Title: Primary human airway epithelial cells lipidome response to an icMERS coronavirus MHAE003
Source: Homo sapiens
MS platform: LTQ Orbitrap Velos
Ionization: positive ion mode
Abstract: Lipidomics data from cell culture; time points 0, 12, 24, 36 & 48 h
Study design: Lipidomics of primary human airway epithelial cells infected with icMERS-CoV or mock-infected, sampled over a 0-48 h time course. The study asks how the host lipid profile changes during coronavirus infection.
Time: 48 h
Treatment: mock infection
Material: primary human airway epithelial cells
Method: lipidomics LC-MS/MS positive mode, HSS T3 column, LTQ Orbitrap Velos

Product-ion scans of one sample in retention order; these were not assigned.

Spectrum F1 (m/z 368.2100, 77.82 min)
m=132.0721 i=1000, m=308.2922 i=63, m=340.2974 i=44, m=350.2637 i=152, m=351.3550 i=81

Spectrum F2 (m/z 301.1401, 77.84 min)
m=107.1220 i=44, m=129.0970 i=42, m=140.1653 i=193, m=147.1224 i=72, m=167.0878 i=51, m=168.1072 i=58, m=173.0923 i=225, m=179.1186 i=127, m=185.2110 i=61, m=187.1395 i=52, m=197.1962 i=45, m=199.1248 i=105, m=201.9647 i=167, m=203.1565 i=179, m=220.0334 i=51, m=223.1890 i=132, m=239.1798 i=56, m=241.2277 i=538, m=242.1783 i=91, m=244.2602 i=317, m=245.0696 i=71, m=255.3107 i=197, m=257.2391 i=171, m=258.2018 i=49, m=259.1652 i=279, m=273.1177 i=210, m=283.3068 i=1000, m=284.2854 i=207

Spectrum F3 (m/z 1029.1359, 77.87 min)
m=338.3548 i=49, m=590.6525 i=69, m=944.3070 i=53, m=969.9229 i=119, m=971.9355 i=77, m=987.2391 i=66, m=993.2322 i=53, m=998.3828 i=46, m=999.0756 i=122, m=1000.4492 i=92, m=1009.8829 i=42, m=1011.3135 i=741, m=1012.2310 i=1000

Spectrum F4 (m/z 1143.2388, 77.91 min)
m=104.1136 i=91, m=170.1617 i=94, m=173.0951 i=219, m=176.0314 i=96, m=201.1267 i=1000, m=203.2547 i=87, m=267.0290 i=83, m=367.6501 i=101, m=376.4324 i=99, m=466.5412 i=102, m=483.2722 i=95, m=493.0874 i=87, m=636.2520 i=87, m=766.3589 i=88, m=826.8094 i=99, m=869.5195 i=100

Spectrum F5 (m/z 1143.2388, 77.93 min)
m=550.7704 i=77, m=602.8152 i=156, m=639.5444 i=74, m=708.7632 i=65, m=757.7100 i=90, m=775.9393 i=115, m=782.6807 i=146, m=796.9055 i=101, m=820.4850 i=77, m=822.0626 i=89, m=878.1505 i=108, m=891.7075 i=644, m=947.1989 i=124, m=962.0912 i=88, m=1018.0745 i=69, m=1040.5540 i=80, m=1042.3162 i=174, m=1056.0319 i=98, m=1059.3711 i=106, m=1082.9083 i=129, m=1084.2142 i=101, m=1086.5958 i=94, m=1097.7357 i=78, m=1107.7340 i=108, m=1108.5138 i=87, m=1110.3474 i=66, m=1126.3676 i=1000, m=1127.4631 i=886

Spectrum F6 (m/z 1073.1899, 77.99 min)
m=471.3767 i=56, m=486.4209 i=75, m=512.5697 i=56, m=559.0432 i=57, m=608.9062 i=55, m=638.9202 i=55, m=750.6949 i=74, m=836.3020 i=59, m=866.8912 i=67, m=912.1302 i=70, m=955.2222 i=55, m=967.4001 i=61, m=969.1412 i=57, m=975.4580 i=164, m=988.0096 i=161, m=1013.4015 i=146, m=1014.1051 i=70, m=1014.9645 i=70, m=1028.3154 i=102, m=1037.2297 i=123, m=1038.1477 i=75, m=1041.2994 i=118, m=1043.4084 i=62, m=1045.2842 i=73, m=1054.6080 i=428, m=1055.3945 i=1000, m=1056.4197 i=708, m=1057.0939 i=133

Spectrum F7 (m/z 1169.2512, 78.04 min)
m=153.0290 i=929, m=221.9393 i=867, m=296.0867 i=907, m=521.8359 i=803, m=624.6467 i=738, m=864.7574 i=1000, m=930.9821 i=831, m=1035.9889 i=918, m=1086.7202 i=917

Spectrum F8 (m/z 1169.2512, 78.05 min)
m=433.8201 i=45, m=538.6682 i=91, m=771.8596 i=83, m=827.8812 i=56, m=830.1504 i=90, m=846.0477 i=99, m=870.2091 i=52, m=968.9897 i=69, m=985.4738 i=46, m=1024.7729 i=53, m=1026.9025 i=43, m=1074.1564 i=53, m=1084.0919 i=105, m=1089.4083 i=45, m=1095.3357 i=203, m=1105.4520 i=45, m=1109.5485 i=183, m=1111.3214 i=118, m=1113.3831 i=88, m=1126.7471 i=54, m=1132.9211 i=73, m=1134.4008 i=228, m=1137.6104 i=62, m=1139.5028 i=101, m=1151.3398 i=1000, m=1152.3175 i=317, m=1154.1315 i=50, m=1160.4336 i=49

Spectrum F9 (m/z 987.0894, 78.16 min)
m=95.0853 i=46, m=97.1012 i=74, m=135.1120 i=33, m=145.9310 i=32, m=168.0315 i=32, m=182.8885 i=38, m=216.7964 i=27, m=249.0472 i=28, m=443.3429 i=38, m=547.8646 i=29, m=687.6405 i=40, m=807.4464 i=39, m=817.9547 i=42, m=926.3635 i=31, m=987.0895 i=1000

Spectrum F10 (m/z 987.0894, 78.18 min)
m=687.9009 i=81, m=968.5443 i=81, m=969.2885 i=250, m=970.2251 i=1000

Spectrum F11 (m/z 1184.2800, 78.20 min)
m=521.8809 i=77, m=563.8270 i=86, m=594.8734 i=239, m=595.8735 i=91, m=621.7059 i=124, m=722.5985 i=79, m=740.6658 i=111, m=748.0791 i=93, m=835.8298 i=150, m=857.9379 i=102, m=943.0231 i=120, m=974.3741 i=92, m=1022.3733 i=86, m=1052.4542 i=95, m=1071.4979 i=85, m=1097.3196 i=251, m=1108.7316 i=149, m=1121.6693 i=110, m=1123.3829 i=142, m=1124.4305 i=324, m=1126.7977 i=101, m=1128.6121 i=133, m=1150.5743 i=346, m=1156.6401 i=108, m=1165.4637 i=87, m=1166.6880 i=1000, m=1167.5876 i=127, m=1168.4557 i=96

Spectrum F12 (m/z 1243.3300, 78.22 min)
m=580.8363 i=205, m=637.8574 i=246, m=638.6962 i=420, m=680.8611 i=187, m=681.8348 i=168, m=683.8324 i=274, m=694.3842 i=188, m=699.6998 i=165, m=710.8679 i=189, m=774.6110 i=185, m=908.0193 i=159, m=939.0625 i=120, m=951.5317 i=158, m=987.2797 i=132, m=1080.8682 i=154, m=1085.2467 i=142, m=1097.2510 i=280, m=1112.3115 i=137, m=1122.5648 i=138, m=1158.6301 i=156, m=1178.6281 i=151, m=1183.6389 i=162, m=1185.4873 i=123, m=1206.5396 i=181, m=1208.5565 i=176, m=1225.1624 i=1000, m=1225.9282 i=477, m=1226.6355 i=278

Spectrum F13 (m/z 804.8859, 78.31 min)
m=142.1221 i=37, m=164.0071 i=11, m=184.0730 i=84, m=282.3153 i=16, m=296.3303 i=50, m=300.3250 i=237, m=328.3572 i=10, m=338.3769 i=23, m=352.3924 i=15, m=356.3875 i=110, m=786.8750 i=28, m=804.8884 i=1000

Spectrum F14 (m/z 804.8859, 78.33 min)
m=300.3333 i=44, m=356.4385 i=1000, m=786.9476 i=106, m=787.8594 i=51

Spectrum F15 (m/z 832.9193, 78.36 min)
m=184.0727 i=162, m=185.0762 i=16, m=268.2992 i=16, m=272.2938 i=53, m=282.3142 i=36, m=296.3301 i=46, m=300.3251 i=222, m=310.3459 i=11, m=324.3624 i=20, m=328.3567 i=70, m=338.3768 i=213, m=352.3915 i=22, m=356.3872 i=57, m=520.5791 i=11, m=702.7937 i=12, m=744.8254 i=20, m=745.4802 i=14, m=814.9136 i=54, m=832.9200 i=1000

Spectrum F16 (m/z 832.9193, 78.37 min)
m=300.3640 i=1000, m=745.0514 i=57, m=815.0005 i=245, m=816.0284 i=162

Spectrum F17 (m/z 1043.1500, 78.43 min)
m=328.7389 i=74, m=535.2589 i=68, m=627.6373 i=74, m=661.9398 i=57, m=718.0322 i=57, m=772.0254 i=99, m=773.9419 i=99, m=777.5082 i=55, m=829.9471 i=96, m=833.9574 i=68, m=841.1371 i=57, m=889.1276 i=63, m=898.8142 i=154, m=927.8165 i=60, m=941.1487 i=69, m=945.6675 i=59, m=955.8353 i=143, m=957.7133 i=108, m=958.7511 i=104, m=979.2733 i=79, m=983.1510 i=212, m=985.0023 i=86, m=996.2452 i=76, m=1008.3066 i=158, m=1011.3885 i=59, m=1013.3677 i=286, m=1025.1731 i=1000, m=1026.2451 i=984

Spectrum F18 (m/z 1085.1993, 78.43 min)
m=124.9997 i=113, m=134.9095 i=45, m=184.0729 i=1000, m=260.2499 i=45, m=313.2547 i=42, m=366.9228 i=50, m=437.4541 i=48, m=532.7391 i=41, m=794.4685 i=41, m=803.8491 i=44, m=856.5215 i=40, m=1085.1909 i=431

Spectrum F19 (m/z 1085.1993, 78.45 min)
m=301.2939 i=55, m=480.5188 i=69, m=551.7277 i=51, m=763.2085 i=62, m=764.3112 i=59, m=790.5011 i=61, m=831.6506 i=126, m=832.8740 i=91, m=846.9402 i=69, m=923.0656 i=61, m=931.1947 i=72, m=936.1775 i=51, m=952.0419 i=89, m=972.3998 i=53, m=987.3256 i=124, m=1012.3921 i=60, m=1023.8406 i=92, m=1025.4968 i=159, m=1026.1997 i=73, m=1027.4866 i=268, m=1042.3650 i=103, m=1050.4402 i=163, m=1051.4868 i=78, m=1052.3236 i=63, m=1053.2863 i=115, m=1053.8896 i=54, m=1067.3248 i=1000, m=1068.3103 i=945

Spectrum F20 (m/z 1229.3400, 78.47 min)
m=413.3073 i=83, m=494.8361 i=100, m=624.5811 i=137, m=849.6895 i=150, m=851.7104 i=77, m=894.7932 i=74, m=906.8971 i=83, m=909.8613 i=114, m=976.1124 i=71, m=1000.9458 i=166, m=1059.6115 i=135, m=1061.1946 i=96, m=1078.2717 i=96, m=1092.5186 i=89, m=1144.2852 i=134, m=1158.8091 i=77, m=1167.4813 i=225, m=1169.3595 i=173, m=1171.5748 i=383, m=1173.2725 i=109, m=1174.4193 i=148, m=1178.4524 i=86, m=1185.4626 i=73, m=1193.3315 i=112, m=1194.6715 i=146, m=1211.3986 i=1000, m=1212.2268 i=127, m=1213.8733 i=94

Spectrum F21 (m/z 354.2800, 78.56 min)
m=103.0720 i=1000, m=118.0902 i=264, m=175.1424 i=617, m=337.2858 i=304

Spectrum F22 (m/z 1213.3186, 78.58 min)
m=281.3412 i=102, m=540.7325 i=210, m=550.7091 i=104, m=607.2800 i=106, m=622.6163 i=89, m=634.8776 i=80, m=653.0596 i=140, m=702.8317 i=102, m=841.0273 i=118, m=888.0443 i=86, m=960.8982 i=108, m=1005.2378 i=108, m=1041.4355 i=137, m=1050.2662 i=111, m=1058.2695 i=145, m=1080.2693 i=275, m=1085.5767 i=114, m=1097.6257 i=90, m=1138.7405 i=281, m=1150.7379 i=154, m=1154.3062 i=187, m=1160.5497 i=137, m=1167.8129 i=108, m=1171.5708 i=84, m=1177.3538 i=344, m=1178.3213 i=139, m=1195.5717 i=1000, m=1196.4508 i=206

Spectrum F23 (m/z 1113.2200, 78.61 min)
m=506.8659 i=46, m=618.0033 i=92, m=725.1359 i=57, m=860.2042 i=62, m=937.2832 i=74, m=943.3558 i=47, m=993.1295 i=94, m=1001.2129 i=42, m=1010.3135 i=76, m=1025.0107 i=57, m=1027.3816 i=55, m=1028.7201 i=57, m=1039.3113 i=64, m=1052.1133 i=97, m=1053.1628 i=74, m=1053.9294 i=133, m=1068.5604 i=67, m=1069.3064 i=85, m=1070.5115 i=47, m=1071.2668 i=80, m=1080.0376 i=71, m=1083.4015 i=98, m=1095.3909 i=1000, m=1096.5009 i=223

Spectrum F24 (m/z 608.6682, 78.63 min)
m=296.3928 i=210, m=352.4756 i=247, m=590.8047 i=1000, m=591.8044 i=420

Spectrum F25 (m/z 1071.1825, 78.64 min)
m=365.4366 i=60, m=547.7729 i=71, m=575.1852 i=40, m=726.0337 i=43, m=748.0234 i=51, m=788.1438 i=61, m=870.6827 i=60, m=908.3975 i=68, m=938.1530 i=49, m=947.9580 i=50, m=984.5431 i=55, m=986.9050 i=113, m=1017.3896 i=51, m=1028.1992 i=42, m=1029.1399 i=42, m=1036.3435 i=44, m=1039.2653 i=62, m=1049.2792 i=60, m=1052.3708 i=77, m=1053.3552 i=673, m=1054.4244 i=1000, m=1057.3369 i=76

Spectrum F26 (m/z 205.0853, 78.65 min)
m=122.0935 i=86, m=147.1714 i=153, m=149.0344 i=1000, m=159.0637 i=52, m=162.0661 i=164, m=163.1092 i=901, m=164.9321 i=43, m=187.1972 i=611, m=188.1983 i=568

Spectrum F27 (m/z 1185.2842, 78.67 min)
m=595.9147 i=52, m=596.8619 i=68, m=752.1304 i=58, m=778.0642 i=69, m=892.4490 i=56, m=1006.5372 i=77, m=1072.1215 i=78, m=1076.6167 i=55, m=1083.1469 i=53, m=1086.2770 i=56, m=1110.3885 i=101, m=1126.0864 i=159, m=1127.1830 i=216, m=1129.2365 i=49, m=1141.6322 i=52, m=1142.3752 i=40, m=1149.8256 i=108, m=1152.3365 i=66, m=1168.5074 i=398, m=1169.5442 i=1000, m=1177.6461 i=66

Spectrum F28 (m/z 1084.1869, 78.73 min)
m=363.3522 i=102, m=550.6375 i=108, m=574.1597 i=115, m=614.7041 i=107, m=798.9376 i=112, m=802.8267 i=237, m=818.2502 i=110, m=831.9126 i=139, m=925.1757 i=126, m=930.1993 i=178, m=941.9476 i=166, m=971.3397 i=147, m=991.3926 i=115, m=996.3967 i=191, m=999.8729 i=103, m=1003.4066 i=195, m=1024.4030 i=222, m=1026.2660 i=366, m=1027.2213 i=138, m=1039.5353 i=149, m=1041.6199 i=97, m=1043.2386 i=111, m=1048.2748 i=198, m=1049.2197 i=163, m=1065.5598 i=142, m=1066.3505 i=780, m=1067.4351 i=1000, m=1075.7333 i=209

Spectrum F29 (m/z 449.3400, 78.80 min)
m=99.1207 i=61, m=123.1580 i=92, m=141.1495 i=141, m=179.2066 i=53, m=235.2289 i=55, m=239.2425 i=51, m=287.1323 i=48, m=289.2117 i=62, m=290.1851 i=115, m=291.2330 i=75, m=309.3580 i=47, m=329.1397 i=54, m=361.2236 i=82, m=365.1852 i=60, m=369.3650 i=62, m=375.3461 i=59, m=385.2735 i=66, m=389.2454 i=162, m=390.2348 i=116, m=391.3191 i=299, m=392.2304 i=72, m=403.4128 i=64, m=407.4365 i=86, m=413.4393 i=98, m=414.4875 i=48, m=431.4362 i=1000, m=432.3395 i=308, m=433.2276 i=153

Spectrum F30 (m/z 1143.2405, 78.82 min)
m=366.6722 i=118, m=491.5255 i=103, m=590.9772 i=88, m=592.7617 i=115, m=641.6566 i=90, m=768.2104 i=97, m=780.9702 i=178, m=828.1864 i=217, m=857.0696 i=218, m=876.1565 i=108, m=889.6854 i=92, m=891.8763 i=598, m=1000.3616 i=110, m=1030.3911 i=104, m=1055.0889 i=275, m=1057.4993 i=119, m=1059.3954 i=300, m=1065.9647 i=281, m=1068.9728 i=96, m=1080.2834 i=204, m=1084.5989 i=288, m=1096.9884 i=143, m=1103.3376 i=122, m=1107.2631 i=173, m=1108.2830 i=363, m=1111.4813 i=117, m=1125.3121 i=1000, m=1126.3370 i=614
